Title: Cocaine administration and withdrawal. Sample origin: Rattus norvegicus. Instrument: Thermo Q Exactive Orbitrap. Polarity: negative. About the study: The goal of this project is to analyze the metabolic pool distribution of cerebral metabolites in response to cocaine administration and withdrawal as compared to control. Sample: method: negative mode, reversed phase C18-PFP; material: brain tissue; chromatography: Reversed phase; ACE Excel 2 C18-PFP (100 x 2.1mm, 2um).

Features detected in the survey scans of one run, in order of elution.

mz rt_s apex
206.9 166 6.1e3
864.1 166 6.0e3
823.1 167 3.3e4
230.2 167 1.9e4
229.2 167 1.3e4
631.3 167 1.3e4
520.2 167 1.1e4
498.0 167 9.7e3
969.2 167 1.1e4
840.0 167 6.7e3
777.7 168 9.4e3
305.1 168 8.7e3
377.3 168 7.4e3
848.3 168 6.8e3
862.3 169 7.2e3
930.0 169 6.5e3
410.3 169 2.3e4
413.4 169 6.5e3
736.3 169 6.4e3
933.3 170 1.6e4
862.1 170 8.5e3
265.1 170 6.1e3
785.4 170 2.2e4
750.2 170 1.5e4
379.2 170 1.4e4
263.1 170 1.4e4
492.6 170 1.2e4
997.0 170 9.6e3
229.1 170 9.2e3
761.2 170 6.5e3
359.1 171 7.5e3
574.2 171 1.8e4
762.0 171 1.3e4
606.9 171 8.9e3
515.3 171 8.9e3
940.8 171 7.8e3
596.3 171 6.2e3
962.2 171 6.0e3
522.2 172 1.1e4
982.9 172 9.8e3
805.0 172 9.4e3
544.0 172 6.5e3
800.2 172 6.0e3
206.1 173 2.6e4
638.9 173 1.4e4
814.2 173 1.2e4
877.8 173 9.3e3
340.2 173 8.1e3
724.6 173 8.0e3
876.6 173 7.9e3
699.2 173 1.3e4
465.1 173 9.6e3
336.1 174 3.0e4
267.1 174 6.7e3
894.9 174 1.9e4
494.9 174 1.6e4
859.0 174 1.3e4
441.2 174 1.0e4
296.1 174 9.1e3
905.2 174 9.0e3
329.3 174 7.9e3
318.2 174 7.4e3
870.2 174 7.3e3
494.3 174 7.3e3
809.2 174 7.2e3
437.2 174 6.8e3
808.1 174 6.2e3
551.4 174 5.9e3
642.0 174 2.1e4
423.1 174 2.1e4
328.3 174 1.9e4
330.1 174 1.7e4
750.9 174 1.6e4
859.3 174 1.5e4
848.0 174 1.1e4
858.0 174 1.0e4
332.1 174 8.6e3
857.0 174 7.2e3
517.4 174 6.9e3
319.3 174 6.7e3
457.2 174 6.7e3
645.1 174 6.2e3
460.2 174 6.0e3
822.9 175 5.7e4
181.0 175 3.2e4
841.0 175 3.1e4
428.2 175 2.6e4
838.9 175 2.2e4
825.0 175 2.1e4
845.1 175 2.0e4
961.1 175 1.7e4
660.2 175 1.6e4
183.0 175 1.6e4
638.1 175 1.5e4
637.4 175 1.2e4
983.5 175 1.1e4
354.3 175 9.7e3
942.7 175 9.1e3
890.1 175 9.0e3
636.1 175 8.8e3
